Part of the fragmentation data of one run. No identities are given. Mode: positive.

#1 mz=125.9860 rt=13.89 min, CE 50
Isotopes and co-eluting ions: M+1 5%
(59.271 26); (66.621 30); (76.654 26); (84.960 34); (104.577 27); (108.045 100)

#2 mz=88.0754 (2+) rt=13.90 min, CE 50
(43.018 21); (43.054 10); (61.520 10); (70.065 50); (88.076 100); (90.913 8); (138.550 9)

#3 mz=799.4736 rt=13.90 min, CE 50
(412.219 100)

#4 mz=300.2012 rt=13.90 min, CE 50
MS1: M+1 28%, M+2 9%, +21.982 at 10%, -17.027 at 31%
(80.576 65); (89.060 79); (102.633 62); (228.418 100)

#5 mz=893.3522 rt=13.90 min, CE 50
(445.204 95); (447.926 91); (451.125 88); (656.661 81); (767.435 100)

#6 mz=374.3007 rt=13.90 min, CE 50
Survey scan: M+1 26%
(52.621 89); (64.065 84); (64.345 79); (70.572 83); (79.261 73); (100.294 83); (186.646 76); (245.853 100); (265.209 92)

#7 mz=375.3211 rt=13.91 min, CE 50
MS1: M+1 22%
(106.051 100); (127.881 91); (137.161 92); (148.130 85); (208.864 82); (220.912 93)

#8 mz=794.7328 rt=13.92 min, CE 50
(99.809 92); (135.981 100); (785.249 90)

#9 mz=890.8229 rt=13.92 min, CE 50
(400.166 28); (405.225 36); (445.207 30); (467.189 42); (553.312 47); (593.331 26); (636.843 25); (637.320 28); (647.364 27); (654.360 79); (655.363 32); (656.371 32); (693.385 34); (744.413 41); (749.442 30); (759.915 45); (767.442 100); (768.439 56); (772.420 43); (866.509 53); (889.172 38)

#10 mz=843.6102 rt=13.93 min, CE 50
(936.505 80); (1116.689 83); (1212.030 100); (3128.570 92)

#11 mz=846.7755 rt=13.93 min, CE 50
(844.334 100)

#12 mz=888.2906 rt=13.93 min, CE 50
(110.071 100); (273.172 66); (499.253 57); (540.941 62)

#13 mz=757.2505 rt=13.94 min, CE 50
(405.963 77); (409.107 85); (409.195 79); (412.207 76); (420.053 71); (463.920 75); (476.067 87); (530.566 77); (564.117 84); (622.292 91); (642.876 89); (652.599 75); (654.357 84); (685.598 75); (695.485 95); (702.248 81); (710.888 100); (750.773 98); (754.350 77)

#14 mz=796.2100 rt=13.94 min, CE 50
(84.081 71); (86.096 37); (110.072 100); (129.102 39)

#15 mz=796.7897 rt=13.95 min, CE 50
(553.305 93); (622.661 65); (654.357 83); (742.212 77); (767.438 100)

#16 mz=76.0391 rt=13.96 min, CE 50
(44.214 41); (76.039 100)

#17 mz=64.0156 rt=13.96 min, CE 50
(51.677 100); (54.270 94); (59.579 94)

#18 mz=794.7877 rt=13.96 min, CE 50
(84.731 96); (157.895 98); (244.960 95); (360.030 100)

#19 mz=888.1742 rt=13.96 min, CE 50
(97.924 86); (110.072 100); (139.760 80); (141.475 77)

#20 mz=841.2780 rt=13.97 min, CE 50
(466.273 30); (467.189 48); (476.275 25); (535.817 29); (567.318 25); (593.337 31); (627.321 25); (637.355 27); (644.361 28); (654.360 87); (655.362 30); (656.357 24); (672.363 26); (767.448 100); (768.447 46); (773.418 27); (775.434 30); (808.434 32)

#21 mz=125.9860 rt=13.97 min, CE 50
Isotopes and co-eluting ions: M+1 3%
(84.960 42); (93.982 31); (102.995 38); (108.045 100)

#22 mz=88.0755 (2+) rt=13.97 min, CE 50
(43.018 28); (70.065 54); (88.076 100); (92.453 10); (104.458 9); (126.160 10)

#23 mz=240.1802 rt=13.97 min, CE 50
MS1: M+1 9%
(50.587 80); (56.397 73); (61.714 82); (62.105 100); (76.507 76); (78.443 74); (94.945 89); (95.432 93); (228.413 98)

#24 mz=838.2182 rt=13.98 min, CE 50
(94.365 100); (121.338 94); (136.516 99); (158.415 82); (163.489 93); (165.715 91); (175.814 89); (313.321 93); (780.701 95)

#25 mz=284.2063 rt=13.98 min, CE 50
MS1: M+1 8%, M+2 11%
(80.184 92); (84.670 91); (131.881 100); (136.403 88); (175.483 98)

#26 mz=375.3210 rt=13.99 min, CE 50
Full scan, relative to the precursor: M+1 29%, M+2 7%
(50.856 98); (133.462 100)

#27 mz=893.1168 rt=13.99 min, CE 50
(721.008 100); (800.015 90)

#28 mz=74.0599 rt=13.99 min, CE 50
(46.065 100); (74.060 8)

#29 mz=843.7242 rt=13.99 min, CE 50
(464.240 77); (564.134 69); (572.801 75); (573.545 67); (831.475 100)

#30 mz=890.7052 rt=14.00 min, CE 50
(412.227 26); (417.289 22); (451.269 24); (462.227 24); (467.188 29); (484.282 20); (487.313 21); (524.249 37); (630.352 25); (637.331 30); (654.359 96); (655.364 38); (693.882 27); (767.446 100); (768.442 51); (772.424 67); (773.424 29); (795.416 28); (820.474 26); (866.505 59); (880.160 34)

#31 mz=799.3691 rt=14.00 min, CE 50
(654.366 100)

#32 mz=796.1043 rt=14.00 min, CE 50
(84.080 44); (86.097 34); (110.071 100); (120.081 35)

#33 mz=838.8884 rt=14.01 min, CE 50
(89.944 44); (91.889 45); (110.071 100); (129.102 52); (387.237 47); (441.408 45)

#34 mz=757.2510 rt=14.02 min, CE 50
(696.342 90); (724.722 100)

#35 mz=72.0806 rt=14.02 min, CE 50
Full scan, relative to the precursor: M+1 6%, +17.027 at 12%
(55.054 26); (72.081 100)

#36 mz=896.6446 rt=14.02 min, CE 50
(491.866 79); (767.436 100)

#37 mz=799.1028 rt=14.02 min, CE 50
(425.183 99); (586.602 100)

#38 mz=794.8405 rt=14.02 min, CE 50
(116.747 98); (188.845 87); (191.510 94); (196.629 100)

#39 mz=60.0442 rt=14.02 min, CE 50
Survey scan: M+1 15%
(42.034 2); (43.018 39); (60.044 100)

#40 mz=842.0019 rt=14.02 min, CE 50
(421.387 44); (506.073 40); (637.339 43); (654.353 61); (767.448 100)

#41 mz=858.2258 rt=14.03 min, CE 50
(110.071 100); (120.054 25); (235.192 24); (378.710 25); (493.462 31)

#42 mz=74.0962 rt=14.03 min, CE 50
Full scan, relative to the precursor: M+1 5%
(46.065 10); (74.096 100)

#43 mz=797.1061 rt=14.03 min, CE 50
(654.359 81); (700.149 36); (712.900 51); (760.422 36); (767.447 100)

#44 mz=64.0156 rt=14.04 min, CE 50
(48.503 94); (55.886 88); (60.958 88); (61.761 100)

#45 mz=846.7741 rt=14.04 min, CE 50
(540.387 86); (544.645 100); (838.642 86)

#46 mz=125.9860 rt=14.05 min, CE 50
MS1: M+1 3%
(40.458 30); (59.666 26); (63.824 25); (71.623 25); (79.222 31); (80.550 28); (84.960 37); (105.731 24); (108.045 100); (111.398 23)

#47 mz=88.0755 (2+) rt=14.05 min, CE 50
(43.018 24); (70.065 52); (71.049 10); (71.212 7); (88.076 100); (97.501 8); (127.572 7)

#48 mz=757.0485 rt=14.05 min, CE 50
(542.926 100)

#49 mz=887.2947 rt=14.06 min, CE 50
(110.071 100); (392.226 66); (777.234 50); (794.107 65)

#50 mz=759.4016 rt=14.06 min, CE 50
(735.850 100)

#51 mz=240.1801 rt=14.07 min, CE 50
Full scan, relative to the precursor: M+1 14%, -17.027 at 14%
(62.906 100); (88.985 100); (102.928 99); (185.038 85)

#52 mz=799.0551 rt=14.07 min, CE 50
(428.236 96); (428.318 79); (533.017 100); (566.296 85)

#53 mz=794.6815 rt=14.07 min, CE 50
(93.981 100); (239.005 82); (344.909 100); (377.121 88)

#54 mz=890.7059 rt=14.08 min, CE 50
(400.160 18); (441.195 28); (494.283 16); (528.244 21); (536.275 16); (538.230 19); (539.061 15); (546.260 20); (553.311 37); (554.281 20); (564.296 15); (595.341 24); (654.354 98); (655.360 33); (656.369 32); (750.426 20); (767.437 100); (768.443 53); (772.428 32); (772.917 24); (814.431 20); (866.493 39)

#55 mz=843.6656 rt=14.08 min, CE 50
(468.077 90); (654.365 100); (783.408 93)

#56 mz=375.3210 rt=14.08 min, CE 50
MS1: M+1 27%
(83.968 81); (128.955 76); (146.952 100); (174.958 90); (180.809 75); (269.092 76); (319.751 80)

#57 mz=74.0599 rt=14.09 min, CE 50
(46.065 100); (74.060 7)

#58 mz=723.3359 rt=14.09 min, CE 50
(84.081 60); (86.097 34); (110.071 100); (600.088 25)

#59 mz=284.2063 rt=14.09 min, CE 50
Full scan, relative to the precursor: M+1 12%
(55.039 94); (65.225 95); (70.550 84); (75.645 82); (80.758 100); (89.185 89); (97.251 84); (105.081 83); (105.210 89); (159.726 83); (165.261 74)

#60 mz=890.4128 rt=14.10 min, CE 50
(412.217 32); (530.293 38); (553.307 56); (554.293 28); (654.361 100); (696.363 38); (749.450 52); (767.442 75); (772.934 37); (813.443 40); (866.510 60)

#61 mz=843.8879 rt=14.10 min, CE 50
(913.503 95); (1104.838 76); (1311.722 96); (3263.802 90); (4986.471 100)

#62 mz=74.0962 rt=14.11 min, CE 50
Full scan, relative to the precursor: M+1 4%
(46.065 10); (74.096 100)

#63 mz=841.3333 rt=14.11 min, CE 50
(467.186 46); (499.244 27); (524.248 30); (554.297 36); (593.330 27); (625.351 24); (636.850 46); (654.364 100); (655.365 31); (656.366 32); (715.408 25); (749.439 32); (767.446 95); (768.443 41); (772.422 41); (772.901 27)

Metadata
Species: Homo sapiens (uninfected)
Mass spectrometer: Thermo Orbitrap Exploris 240
This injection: health: uninfected; material: red blood cells; treatment: vehicle (DMSO); time: 12 h; chromatography: HILIC; Atlantis Premier BEH Z-HILIC (100 x 2.1mm, 1.7um)
Data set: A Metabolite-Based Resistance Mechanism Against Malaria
